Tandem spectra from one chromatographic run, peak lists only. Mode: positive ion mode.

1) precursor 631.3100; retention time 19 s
Product m/z: 605.2371; 561.2173; 477.2037; 433.1800; 389.1578; 345.1322; 261.1156; 217.0935; 173.0699; 155.0606
relative abundance: 16; 9; 18; 67; 35; 27; 16; 100; 61; 61

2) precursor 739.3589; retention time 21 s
Product m/z: 693.3333; 649.3033; 631.2381; 605.2748; 433.2056; 389.1787; 338.0496; 217.1063; 173.0802; 155.0692
relative abundance: 36; 56; 33; 29; 100; 40; 31; 69; 35; 33

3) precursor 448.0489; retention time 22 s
Product m/z: 419.2353; 280.0911; 279.9118; 221.0261; 220.0679; 182.0571; 176.0639; 167.9518; 162.1126; 162.0490
relative abundance: 15; 11; 16; 14; 8; 8; 17; 5; 100; 8

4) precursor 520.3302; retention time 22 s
Product m/z: 443.9254; 383.9755; 284.9735; 221.0144; 217.1031; 192.0398; 176.0642; 176.0109; 162.1116; 114.8905
relative abundance: 25; 23; 18; 16; 16; 33; 15; 34; 100; 16

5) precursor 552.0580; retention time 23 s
Product m/z: 520.3155; 520.2223; 411.9546; 292.8816; 218.9416; 192.0362; 176.0645; 173.0804; 162.1128; 136.9395
relative abundance: 11; 100; 11; 16; 16; 12; 12; 9; 44; 18

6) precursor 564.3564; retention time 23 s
Product m/z: 520.2202; 466.7795; 300.9471; 294.8715; 292.8742; 218.9420; 208.0130; 162.1100; 136.9395; 112.8955
relative abundance: 100; 27; 36; 34; 41; 22; 23; 27; 69; 20

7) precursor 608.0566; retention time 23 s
Product m/z: 564.2485; 520.2258; 466.7824; 465.9510; 443.9076; 316.9180; 300.9440; 292.8756; 218.9424; 136.9401
relative abundance: 100; 53; 19; 17; 24; 23; 31; 33; 22; 27

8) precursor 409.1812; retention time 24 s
Product m/z: 409.1832; 366.9751; 310.8488; 284.9715; 268.9984; 268.8331; 202.9693; 186.9941; 136.9403; 114.8928
relative abundance: 69; 24; 11; 100; 24; 8; 74; 34; 6; 9

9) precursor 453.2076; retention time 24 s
Product m/z: 453.2085; 409.1815; 367.1554; 366.9748; 310.8488; 284.9720; 268.9975; 212.8689; 202.9680; 186.9937
relative abundance: 100; 58; 6; 14; 12; 58; 18; 5; 23; 15

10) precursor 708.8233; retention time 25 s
Product m/z: 708.8243; 687.2610; 610.8478; 512.8729; 471.1612; 414.8961; 332.8931; 316.9193; 234.9169; 136.9393
relative abundance: 6; 100; 11; 10; 21; 5; 8; 7; 7; 2

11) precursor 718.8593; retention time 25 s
Product m/z: 708.8282; 687.2610; 610.8481; 512.8745; 471.1630; 414.8965; 332.8938; 316.9187; 234.9166; 218.9423
relative abundance: 9; 100; 19; 18; 17; 11; 16; 19; 18; 8

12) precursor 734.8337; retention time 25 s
Product m/z: 726.9343; 687.2607; 610.8448; 562.9286; 464.9520; 332.8929; 316.9196; 300.9453; 292.8743; 234.9165
relative abundance: 32; 100; 19; 23; 19; 22; 29; 29; 21; 21

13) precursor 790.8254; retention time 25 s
Product m/z: 790.8293; 735.3199; 687.2608; 610.8468; 594.8750; 512.8724; 496.8992; 414.8967; 332.8933; 316.9193
relative abundance: 87; 42; 76; 76; 72; 71; 54; 48; 55; 100

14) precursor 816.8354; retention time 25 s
Product m/z: 790.8271; 687.2603; 610.8470; 594.8748; 512.8719; 496.8996; 414.8964; 332.8929; 316.9193; 234.9163
relative abundance: 62; 43; 60; 72; 56; 52; 44; 52; 100; 44

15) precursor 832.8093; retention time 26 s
Product m/z: 832.8101; 790.8317; 687.2605; 610.8499; 594.8731; 512.8740; 496.8997; 414.8951; 332.8914; 316.9191
relative abundance: 48; 82; 51; 65; 78; 66; 63; 47; 62; 100

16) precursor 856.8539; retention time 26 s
Product m/z: 856.8572; 832.8101; 790.8309; 758.8737; 676.8771; 594.8756; 578.8970; 496.8999; 480.9229; 316.9197
relative abundance: 100; 28; 39; 39; 33; 45; 69; 61; 35; 79

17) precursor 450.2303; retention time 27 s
Product m/z: 450.2308; 433.2054; 398.9208; 389.1781; 318.9159; 316.9181; 300.9459; 236.9142; 218.9426; 155.0697
relative abundance: 38; 100; 9; 8; 14; 17; 46; 8; 34; 32

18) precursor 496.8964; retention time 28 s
Product m/z: 496.8933; 450.2299; 433.2032; 398.9213; 316.9183; 300.9452; 234.9150; 218.9414; 155.0693; 136.9395
relative abundance: 13; 35; 100; 11; 30; 27; 13; 30; 23; 31

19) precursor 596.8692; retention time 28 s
Product m/z: 563.2474; 562.9231; 450.2310; 433.2057; 398.9220; 318.9137; 316.9201; 300.9450; 234.9149; 218.9420
relative abundance: 57; 19; 25; 100; 20; 15; 45; 49; 20; 42

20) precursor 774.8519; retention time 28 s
Product m/z: 563.2653; 563.2454; 450.2320; 433.2070; 425.1331; 332.8919; 316.9192; 300.9435; 234.9152; 218.9411
relative abundance: 44; 56; 53; 100; 93; 46; 77; 77; 33; 44

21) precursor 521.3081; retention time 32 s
Product m/z: 521.3083; 500.3777; 483.3512; 465.3556; 445.2322; 432.2374; 415.2107; 387.1796; 233.1743; 175.1329
relative abundance: 100; 23; 14; 2; 12; 6; 17; 2; 2; 2

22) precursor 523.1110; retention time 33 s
Product m/z: 521.3069; 500.3777; 483.3519; 445.2302; 432.2357; 425.1337; 415.2109
relative abundance: 100; 10; 8; 7; 2; 24; 7

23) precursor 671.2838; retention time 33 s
Product m/z: 671.2885; 579.3495; 523.3093; 521.3076; 500.3809; 453.1670; 425.1351
relative abundance: 7; 100; 5; 22; 2; 12; 11

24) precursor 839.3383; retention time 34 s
Product m/z: 839.3387; 579.3494; 453.1656; 425.1354
relative abundance: 18; 3; 100; 40

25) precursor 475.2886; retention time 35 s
Product m/z: 460.2672; 453.1648; 416.2151; 415.2101; 281.1377; 135.0797; 119.0848; 59.0631
relative abundance: 100; 6; 2; 66; 8; 8; 9; 3

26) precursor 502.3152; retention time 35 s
Product m/z: 502.3144; 475.2810; 460.2679; 416.2145; 415.2104; 281.1380; 88.1133
relative abundance: 100; 10; 37; 2; 22; 2; 75

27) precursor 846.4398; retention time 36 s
Product m/z: 846.4387; 502.3146; 432.2362; 415.2098; 397.1997; 295.1168; 281.1380; 135.0803; 119.0856
relative abundance: 37; 4; 57; 100; 2; 2; 10; 4; 12

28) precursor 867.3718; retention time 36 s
Product m/z: 867.3663; 455.0567; 454.8799; 454.7201; 454.5542; 454.4095; 454.3779; 454.2439; 454.0576; 453.1654
relative abundance: 36; 10; 16; 20; 26; 10; 10; 7; 13; 100

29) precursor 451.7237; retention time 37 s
Product m/z: 417.2171; 397.1995; 297.1248; 157.0918; 156.0939; 136.0835; 135.0783; 121.0884; 120.0899; 119.0851
relative abundance: 100; 22; 8; 6; 7; 29; 32; 17; 44; 34

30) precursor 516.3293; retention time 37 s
Product m/z: 516.3298; 473.2622; 462.2754; 455.1675; 417.2144; 102.1283; 101.1067
relative abundance: 23; 89; 11; 100; 7; 28; 2

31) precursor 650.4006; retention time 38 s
Product m/z: 650.4013; 637.3905; 616.4599; 599.4358; 558.4198; 541.3925; 516.3298; 473.2646; 455.1668; 219.1739
relative abundance: 20; 100; 35; 9; 20; 8; 5; 19; 25; 19

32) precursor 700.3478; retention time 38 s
Product m/z: 650.4019; 637.3899; 616.4604; 599.4294; 558.4180; 541.3891; 473.2630; 455.1699; 286.1429; 219.1729
relative abundance: 33; 100; 36; 10; 19; 9; 20; 25; 97; 35

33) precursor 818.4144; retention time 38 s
Product m/z: 818.4142; 650.4017; 637.3903; 616.4615; 558.4203; 455.1703; 432.2381; 415.2108; 286.1431; 119.0853
relative abundance: 16; 25; 75; 26; 20; 19; 52; 83; 100; 19

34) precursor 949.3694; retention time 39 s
Product m/z: 949.3724; 650.4030; 637.3918; 616.4608; 535.1661; 453.1648; 432.2365; 415.2103; 387.1829; 286.1432
relative abundance: 17; 21; 58; 21; 25; 80; 53; 100; 20; 52

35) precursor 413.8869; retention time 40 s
Product m/z: 286.1428; 201.0536; 173.0585; 171.0426; 159.0428; 143.0490; 135.0428
relative abundance: 100; 71; 4; 12; 3; 7; 4

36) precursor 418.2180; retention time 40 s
Product m/z: 418.2213; 286.1415; 201.0543; 171.0430; 136.0826; 135.0796; 133.0641; 121.0915; 120.0886; 119.0848
relative abundance: 23; 100; 57; 5; 7; 5; 6; 15; 48; 48

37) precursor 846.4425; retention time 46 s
Product m/z: 846.4404; 460.2686; 432.2374; 415.2101; 281.1382; 135.0804; 119.0857
relative abundance: 20; 3; 45; 100; 7; 3; 10

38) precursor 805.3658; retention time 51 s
Product m/z: 805.3679; 437.1935; 391.1642; 386.2081; 369.1827; 313.1192; 257.0572
relative abundance: 23; 100; 8; 4; 32; 30; 3

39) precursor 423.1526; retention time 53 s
Product m/z: 423.1575; 414.2365; 406.1614; 397.2000; 369.1835; 313.1200; 263.1274; 135.0794; 133.0644; 119.0842
relative abundance: 92; 68; 11; 100; 18; 25; 46; 50; 18; 19

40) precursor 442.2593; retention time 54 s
Product m/z: 442.2579; 438.1964; 423.1581; 397.2010; 263.1266; 119.0849
relative abundance: 15; 100; 4; 6; 3; 10

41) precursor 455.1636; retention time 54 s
Product m/z: 455.1694; 442.2612; 438.1970; 423.1550; 414.2371; 397.2013; 263.1283; 59.0623
relative abundance: 90; 35; 100; 4; 2; 10; 4; 7

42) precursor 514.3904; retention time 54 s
Product m/z: 514.3956; 497.3678; 473.3455; 473.2635; 473.1401; 455.2537; 455.1673; 442.2598; 438.1943; 133.0861
relative abundance: 15; 6; 4; 100; 5; 7; 43; 9; 29; 3

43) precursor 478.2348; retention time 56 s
Product m/z: 478.2348; 461.2207; 460.2683; 433.1742; 425.2306; 415.2103; 281.1379; 135.0802; 133.0633; 119.0849
relative abundance: 6; 11; 77; 4; 4; 100; 12; 7; 3; 10

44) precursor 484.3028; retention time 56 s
Product m/z: 484.3047; 478.2351; 467.3724; 461.2204; 460.2669; 449.3614; 431.3500; 415.2103; 403.3544; 88.1127
relative abundance: 27; 16; 15; 30; 85; 13; 20; 100; 13; 16

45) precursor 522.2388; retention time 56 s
Product m/z: 522.2372; 484.3053; 467.3720; 460.2682; 449.3601; 449.1486; 431.3498; 415.2099; 393.0856; 337.0229
relative abundance: 13; 6; 5; 12; 5; 100; 5; 14; 32; 9

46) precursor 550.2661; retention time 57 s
Product m/z: 550.2723; 522.2388; 509.2052; 505.2184; 460.2704; 449.1479; 415.2102; 393.0865; 337.0234; 260.9929
relative abundance: 14; 12; 6; 5; 6; 100; 5; 38; 12; 6

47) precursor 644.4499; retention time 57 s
Product m/z: 644.4524; 550.2739; 522.2392; 509.2084; 505.2256; 449.1481; 415.2105; 393.0866; 337.0208; 230.2478
relative abundance: 15; 28; 12; 9; 8; 100; 7; 33; 10; 83

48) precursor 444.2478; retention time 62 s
Product m/z: 444.2532; 427.2100; 409.2213; 399.1990; 343.1299; 287.0677; 279.1214; 175.0594; 119.0850; 59.0626
relative abundance: 100; 22; 4; 35; 26; 4; 3; 5; 24; 4

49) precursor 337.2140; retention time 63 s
Product m/z: 337.2145; 321.2407; 313.1418; 299.2528; 272.2570; 254.2451; 149.0214; 133.0670; 59.0627
relative abundance: 14; 21; 3; 2; 100; 6; 3; 3; 3

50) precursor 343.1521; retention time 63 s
Product m/z: 337.2644; 337.2111; 321.2375; 313.2905; 299.1448; 272.2567; 254.2448; 163.0775; 149.0250; 133.0640
relative abundance: 3; 15; 31; 2; 4; 100; 5; 4; 4; 3

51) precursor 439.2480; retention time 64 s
Product m/z: 343.2297; 337.2113; 321.2527; 321.2374; 299.2204; 272.2569; 254.2460; 163.0720; 149.0215; 119.0840
relative abundance: 5; 17; 4; 21; 3; 100; 8; 9; 8; 10

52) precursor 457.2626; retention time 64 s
Product m/z: 439.1984; 355.2172; 337.2032; 321.2386; 277.0076; 272.2571; 254.2436; 163.0768; 161.1320; 59.0621
relative abundance: 5; 13; 12; 36; 4; 100; 11; 4; 6; 12

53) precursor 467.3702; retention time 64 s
Product m/z: 457.2942; 457.2453; 449.3662; 439.1954; 343.2273; 337.2428; 337.2133; 321.2397; 272.2576; 254.2481
relative abundance: 20; 16; 6; 7; 10; 9; 24; 18; 100; 8

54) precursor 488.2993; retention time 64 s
Product m/z: 488.3002; 471.3297; 468.3074; 457.2631; 450.2943; 439.1985; 321.2406; 272.2577; 184.0724
relative abundance: 2; 3; 100; 3; 8; 2; 3; 11; 42

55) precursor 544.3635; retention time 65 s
Product m/z: 542.3225; 524.8831; 524.3111; 468.3077; 273.2610; 272.2578; 184.0724
relative abundance: 100; 2; 8; 16; 10; 11; 24

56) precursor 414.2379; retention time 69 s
Product m/z: 397.1997; 372.3116; 318.2994; 313.1203; 274.2732; 263.1266; 207.1023; 135.0804; 133.0649; 119.0857
relative abundance: 100; 13; 22; 12; 85; 40; 14; 32; 27; 40

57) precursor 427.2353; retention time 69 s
Product m/z: 422.3243; 414.2369; 397.2018; 372.3172; 318.2991; 313.1154; 274.2720; 263.1277; 207.1017; 59.0631
relative abundance: 23; 15; 100; 11; 10; 16; 50; 39; 20; 10

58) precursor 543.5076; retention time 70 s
Product m/z: 543.5085; 490.3562; 490.2893; 456.2890; 442.2560; 431.2153; 397.1990; 274.2734; 272.2581; 263.1287
relative abundance: 25; 16; 24; 31; 22; 11; 100; 22; 51; 29

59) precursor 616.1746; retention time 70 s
Product m/z: 616.1755; 543.5111; 543.3251; 490.2917; 456.2846; 442.2601; 397.2003; 272.2575; 263.1255; 184.0740
relative abundance: 100; 32; 61; 38; 40; 16; 96; 78; 26; 13

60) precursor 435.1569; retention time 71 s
Product m/z: 435.1546; 419.3355; 419.1833; 324.2154; 279.1560; 149.0269; 145.0828; 119.0855
relative abundance: 100; 10; 69; 5; 4; 3; 5; 8

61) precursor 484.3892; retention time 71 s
Product m/z: 484.3862; 467.3664; 449.3600; 444.3420; 435.1528; 431.3516; 427.3012; 419.1788; 315.1743; 133.0859
relative abundance: 44; 27; 45; 13; 100; 18; 15; 61; 14; 15

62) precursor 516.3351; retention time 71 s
Product m/z: 484.3835; 467.3726; 457.2305; 449.3586; 444.3330; 435.1524; 431.3472; 427.3029; 419.1853; 403.3528
relative abundance: 37; 27; 50; 17; 22; 100; 24; 14; 66; 25

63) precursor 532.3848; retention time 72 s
Product m/z: 532.3913; 520.3378; 516.3024; 515.3585; 502.3273; 457.2295; 435.1565; 419.1809; 184.0729; 124.9991
relative abundance: 10; 100; 9; 2; 4; 4; 3; 3; 90; 3

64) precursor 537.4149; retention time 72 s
Product m/z: 537.4167; 532.3892; 532.2782; 520.3364; 516.3091; 502.3262; 457.2325; 435.1543; 419.1797; 184.0724
relative abundance: 4; 19; 15; 100; 9; 4; 5; 4; 4; 37

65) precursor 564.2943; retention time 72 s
Product m/z: 564.2945; 537.4091; 537.3419; 532.3881; 532.2803; 520.3362; 516.3057; 435.1552; 184.0718; 133.0656
relative abundance: 19; 9; 14; 25; 13; 100; 8; 5; 19; 5

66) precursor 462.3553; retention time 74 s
Product m/z: 455.2494; 399.3280; 399.2071; 398.3254; 398.2090; 397.2026; 272.2599; 264.1314; 263.1287; 207.1011
relative abundance: 17; 33; 13; 65; 34; 100; 28; 9; 23; 16

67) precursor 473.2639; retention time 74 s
Product m/z: 473.2638; 468.3068; 398.3255; 398.2010; 397.2014; 272.2580; 263.1280; 207.1042; 184.0739; 59.0623
relative abundance: 42; 92; 51; 23; 100; 33; 31; 21; 38; 81

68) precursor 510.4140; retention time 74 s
Product m/z: 473.3518; 473.2626; 468.3078; 399.3297; 398.3291; 398.2111; 397.1999; 272.2556; 263.1257; 184.0742
relative abundance: 39; 76; 100; 38; 60; 41; 80; 40; 32; 31

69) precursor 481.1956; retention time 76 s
Product m/z: 481.2012; 465.2240; 405.1660; 279.1611; 279.0933; 237.0649; 219.0545; 209.0780; 195.0169; 149.0225
relative abundance: 38; 56; 39; 18; 15; 13; 12; 15; 11; 100

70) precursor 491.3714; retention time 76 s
Product m/z: 491.3705; 482.3237; 482.1978; 481.1985; 465.2270; 464.3135; 405.1707; 279.0975; 184.0734; 149.0231
relative abundance: 7; 100; 5; 23; 21; 6; 7; 8; 59; 7

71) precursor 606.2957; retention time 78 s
Product m/z: 606.2948; 590.4269; 590.3193; 566.3204; 558.2932; 547.2187; 531.2468; 526.2924; 507.2459; 494.3228
relative abundance: 37; 8; 100; 70; 28; 7; 48; 7; 28; 13

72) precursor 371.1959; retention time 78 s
Product m/z: 371.1988; 249.1132; 231.1062; 215.0756; 159.0178; 147.1152; 133.0654; 119.0837; 59.0627; 57.0722
relative abundance: 100; 6; 9; 12; 32; 10; 70; 4; 13; 18

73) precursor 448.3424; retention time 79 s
Product m/z: 448.3378; 431.1753; 425.3442; 424.3409; 371.1987
relative abundance: 17; 4; 35; 100; 8

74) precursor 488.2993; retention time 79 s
Product m/z: 488.3037; 478.2917; 448.3417; 425.3457; 424.3409; 371.1939; 337.2725; 249.1106; 133.0635; 119.0858
relative abundance: 11; 35; 27; 33; 100; 11; 45; 19; 27; 8

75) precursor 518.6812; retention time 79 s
Product m/z: 488.2956; 478.2962; 448.3375; 425.3438; 424.3410; 371.1956; 337.2741; 249.1119; 231.1007; 133.0641
relative abundance: 21; 51; 34; 39; 100; 8; 50; 35; 7; 25

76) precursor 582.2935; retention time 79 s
Product m/z: 582.2942; 547.3472; 523.2244; 488.3021; 478.3020; 448.3402; 425.3470; 424.3390; 337.2734; 249.1108
relative abundance: 100; 51; 18; 16; 35; 29; 25; 71; 33; 19

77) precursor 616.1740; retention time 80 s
Product m/z: 616.1738; 582.2925; 547.3535; 523.2224; 478.2956; 448.3359; 425.3440; 424.3411; 337.2707; 249.1117
relative abundance: 56; 100; 29; 22; 15; 14; 13; 35; 17; 15

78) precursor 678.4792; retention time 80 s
Product m/z: 678.4763; 676.2368; 634.4488; 618.1791; 617.4280; 616.1728; 582.2917; 547.3509; 523.2162; 424.3414
relative abundance: 75; 19; 83; 15; 16; 90; 100; 38; 19; 42

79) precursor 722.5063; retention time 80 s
Product m/z: 722.5088; 678.4744; 661.4469; 634.4528; 618.1819; 617.4203; 616.1744; 582.2931; 547.3520; 424.3412
relative abundance: 85; 95; 18; 76; 18; 19; 84; 100; 27; 25

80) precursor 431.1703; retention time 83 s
Product m/z: 431.1741; 389.2792; 375.1191; 279.1216; 271.2029; 223.0531; 205.0428; 159.0799; 147.1177; 59.0624
relative abundance: 100; 17; 18; 9; 5; 16; 6; 6; 10; 6

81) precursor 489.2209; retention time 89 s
Product m/z: 478.3477; 478.2927; 460.2823; 424.3423; 417.2391; 337.2739; 306.2801; 263.2390; 216.0599; 59.0614
relative abundance: 6; 100; 14; 94; 2; 55; 8; 3; 2; 2

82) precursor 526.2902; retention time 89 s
Product m/z: 518.3226; 508.3392; 478.2900; 467.2748; 459.2476; 424.3423; 337.2737; 313.2713; 146.9807
relative abundance: 100; 9; 5; 2; 39; 7; 3; 22; 9

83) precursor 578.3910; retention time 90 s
Product m/z: 578.3883; 570.3561; 566.3209; 558.2956; 552.3455; 520.3403; 518.3213; 507.2485; 459.2498; 184.0732
relative abundance: 6; 100; 22; 24; 7; 37; 29; 11; 8; 28

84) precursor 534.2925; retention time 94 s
Product m/z: 534.2963; 521.4227; 521.3434; 503.3323; 475.2218; 185.0763; 184.0732; 162.9556; 104.1077
relative abundance: 100; 2; 89; 6; 17; 2; 11; 2; 2

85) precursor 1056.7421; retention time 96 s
Product m/z: 1056.7446; 1013.6544; 518.3217; 459.2474
relative abundance: 19; 100; 59; 5

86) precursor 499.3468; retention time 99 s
Product m/z: 499.3474; 496.3357; 481.3628; 481.3355; 187.0803; 186.0771; 185.0754; 184.0734; 105.1121; 104.1081
relative abundance: 100; 2; 3; 6; 4; 13; 9; 19; 2; 3

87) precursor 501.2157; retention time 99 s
Product m/z: 499.3454; 496.3419; 481.3351; 187.0796; 186.0774; 185.0767; 184.0732
relative abundance: 100; 3; 7; 3; 13; 9; 21

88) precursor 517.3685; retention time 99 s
Product m/z: 517.3704; 501.3440; 499.3473; 498.3398; 494.3271; 481.3364; 187.0809; 186.0773; 185.0763; 184.0727
relative abundance: 71; 3; 100; 2; 2; 8; 2; 9; 9; 13

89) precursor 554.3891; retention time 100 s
Product m/z: 554.3910; 546.3550; 528.3443; 518.3210; 496.3401; 478.3279; 184.0733
relative abundance: 8; 50; 4; 3; 100; 5; 21

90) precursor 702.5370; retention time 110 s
Product m/z: 702.5363; 685.5084; 522.3554; 504.3443; 503.3064; 339.2897; 184.0736; 177.1120; 133.0861; 125.0001
relative abundance: 100; 1; 20; 5; 16; 1; 13; 3; 4; 1

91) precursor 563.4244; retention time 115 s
Product m/z: 563.4270; 560.3104; 532.3362; 501.2373; 480.3422; 480.3090; 473.2626; 339.2503; 327.2885; 283.1871
relative abundance: 100; 87; 49; 14; 11; 3; 17; 26; 3; 3

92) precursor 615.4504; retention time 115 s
Product m/z: 613.5116; 598.4579; 563.4265; 560.3090; 532.3361; 416.2567; 415.2531; 339.2505; 177.1118; 133.0856
relative abundance: 7; 15; 100; 37; 18; 83; 61; 21; 17; 30

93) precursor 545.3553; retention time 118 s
Product m/z: 491.3694; 491.2328; 486.2669; 485.2626; 435.1693; 379.1066; 340.2926; 229.0022; 146.9810; 104.1075
relative abundance: 6; 3; 100; 14; 32; 2; 6; 7; 5; 4

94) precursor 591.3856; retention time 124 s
Product m/z: 591.3831; 575.4105; 482.4014; 482.3590; 465.3765; 283.1742; 59.0623
relative abundance: 34; 100; 28; 21; 5; 10; 3

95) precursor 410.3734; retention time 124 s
Product m/z: 410.3698; 352.3463; 352.3197; 335.2961; 195.1764; 195.1364; 177.1631; 151.1422; 137.1329; 59.0619
relative abundance: 8; 11; 98; 95; 9; 7; 10; 12; 12; 100

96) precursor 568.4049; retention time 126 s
Product m/z: 568.4062; 548.3681; 548.3038; 531.2729; 510.3544; 411.1805; 397.2022; 263.1274; 184.0730; 119.0859
relative abundance: 4; 16; 24; 100; 42; 6; 8; 10; 9; 9

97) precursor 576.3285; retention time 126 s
Product m/z: 576.3311; 531.2747; 510.3551; 411.1810; 397.2009; 307.1176; 263.1278; 133.0648; 119.0861; 88.1133
relative abundance: 100; 67; 7; 4; 9; 3; 9; 5; 24; 3

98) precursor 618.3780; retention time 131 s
Product m/z: 618.3768; 569.4163; 569.2289; 511.3579; 510.3537; 88.1129
relative abundance: 100; 15; 69; 2; 12; 20

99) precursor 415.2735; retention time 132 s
Product m/z: 373.2248; 355.2227; 331.2164; 313.2244; 313.2079; 295.2008; 119.0845
relative abundance: 39; 9; 100; 5; 42; 21; 27

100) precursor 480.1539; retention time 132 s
Product m/z: 463.1287; 422.3824; 415.2901; 371.1020; 331.2146; 313.2060; 299.0615; 297.0822; 225.0424; 223.0630
relative abundance: 34; 56; 64; 32; 40; 37; 86; 62; 40; 100

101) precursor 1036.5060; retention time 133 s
Product m/z: 1036.5057; 632.3902; 553.2552; 548.2990; 547.2693; 531.2738; 506.3601; 411.1802; 397.2012; 119.0854
relative abundance: 27; 16; 100; 45; 3; 77; 4; 3; 5; 4

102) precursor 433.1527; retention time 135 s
Product m/z: 433.1549; 399.3080; 394.3523; 377.3266; 377.0917; 355.2822; 331.2151; 321.0290; 313.2056; 195.1229
relative abundance: 17; 100; 9; 15; 7; 12; 2; 3; 2; 16

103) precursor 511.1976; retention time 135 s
Product m/z: 511.1974; 493.3491; 455.1354; 433.1540; 399.3075; 377.3236; 377.0904; 355.2814; 185.0753; 184.0731
relative abundance: 82; 7; 28; 26; 100; 13; 9; 9; 9; 33

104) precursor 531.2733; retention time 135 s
Product m/z: 531.2737; 524.3703; 511.3622; 506.3585; 471.2857; 397.1992; 341.3067; 184.0734; 133.0643; 119.0857
relative abundance: 79; 100; 6; 6; 26; 5; 5; 44; 14; 80

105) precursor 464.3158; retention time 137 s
Product m/z: 449.3809; 449.3665; 310.3093; 135.1188
relative abundance: 35; 100; 19; 3

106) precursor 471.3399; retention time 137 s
Product m/z: 471.3463; 464.3801; 464.3130; 449.3777; 449.3545; 328.1936; 310.3111; 292.3066; 194.1158; 59.0604
relative abundance: 57; 36; 100; 30; 25; 30; 25; 30; 10; 11

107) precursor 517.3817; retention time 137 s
Product m/z: 517.3854; 506.3589; 506.2451; 489.2173; 471.3449; 433.1535; 377.0914; 321.0282; 165.0308; 147.0206
relative abundance: 22; 16; 16; 94; 8; 53; 100; 40; 8; 6

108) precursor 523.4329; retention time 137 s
Product m/z: 517.3879; 506.3607; 506.2509; 489.2157; 471.3502; 433.1526; 377.0929; 321.0285; 237.1463; 184.0720
relative abundance: 29; 17; 13; 100; 6; 54; 81; 35; 8; 8

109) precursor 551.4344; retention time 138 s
Product m/z: 534.2908; 523.3596; 517.3856; 506.3593; 506.2451; 489.2168; 433.1519; 377.0928; 321.0298; 119.0853
relative abundance: 16; 41; 43; 14; 27; 100; 52; 83; 31; 16

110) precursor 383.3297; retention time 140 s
Product m/z: 383.3277; 377.3076; 377.2659; 372.3451; 350.3301; 333.2979; 283.2623; 263.2380; 151.0962; 119.0868
relative abundance: 62; 37; 100; 17; 51; 56; 17; 18; 36; 66

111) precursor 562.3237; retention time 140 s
Product m/z: 562.3237; 546.3514; 487.2774; 383.1955; 377.2651; 341.3037; 146.9816
relative abundance: 7; 100; 40; 3; 2; 12; 4

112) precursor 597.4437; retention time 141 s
Product m/z: 597.4467; 593.4719; 584.4702; 579.4835; 567.4438; 562.3283; 546.3481; 487.2766; 371.2266; 177.1087
relative abundance: 20; 14; 100; 4; 3; 4; 22; 8; 31; 3

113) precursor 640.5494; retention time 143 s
Product m/z: 640.5498; 610.5038; 593.4769; 582.4255; 577.4830; 575.4648; 557.4548; 524.3693; 403.3560; 279.2310
relative abundance: 100; 18; 50; 14; 20; 61; 20; 74; 11; 31

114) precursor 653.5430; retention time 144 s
Product m/z: 653.5432; 650.4396; 640.5488; 640.4554; 593.4764; 577.4832; 575.4697; 524.3689; 184.0728; 59.0623
relative abundance: 54; 100; 27; 14; 6; 5; 8; 11; 27; 19

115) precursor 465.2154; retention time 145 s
Product m/z: 465.2148; 402.3422; 331.1445; 237.1736; 235.1476; 225.0675; 223.1440; 220.1226; 165.0452; 119.0843
relative abundance: 18; 7; 70; 9; 100; 12; 17; 31; 7; 16

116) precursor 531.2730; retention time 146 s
Product m/z: 531.2719; 524.3704; 506.3597; 472.3055; 447.2884; 341.3045; 184.0737; 133.0640; 124.9998; 119.0850
relative abundance: 15; 81; 26; 7; 4; 9; 100; 3; 7; 13

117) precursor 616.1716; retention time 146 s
Product m/z: 616.1735; 557.1628; 540.4454; 523.4194; 327.2004; 177.1112; 133.0855
relative abundance: 11; 2; 100; 8; 38; 3; 3

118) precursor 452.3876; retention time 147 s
Product m/z: 452.3927; 435.3734; 435.3594; 280.3011; 239.1485; 177.1274; 177.1127; 151.0947; 133.0849; 89.0611
relative abundance: 62; 5; 25; 6; 100; 2; 10; 3; 53; 11

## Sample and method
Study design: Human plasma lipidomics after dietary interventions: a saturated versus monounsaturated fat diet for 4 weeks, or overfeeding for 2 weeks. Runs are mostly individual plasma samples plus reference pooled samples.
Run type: pooled QC
Dataset: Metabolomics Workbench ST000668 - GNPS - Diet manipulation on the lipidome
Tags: Metabolomics Workbench, ST000668, MS analysis
Repository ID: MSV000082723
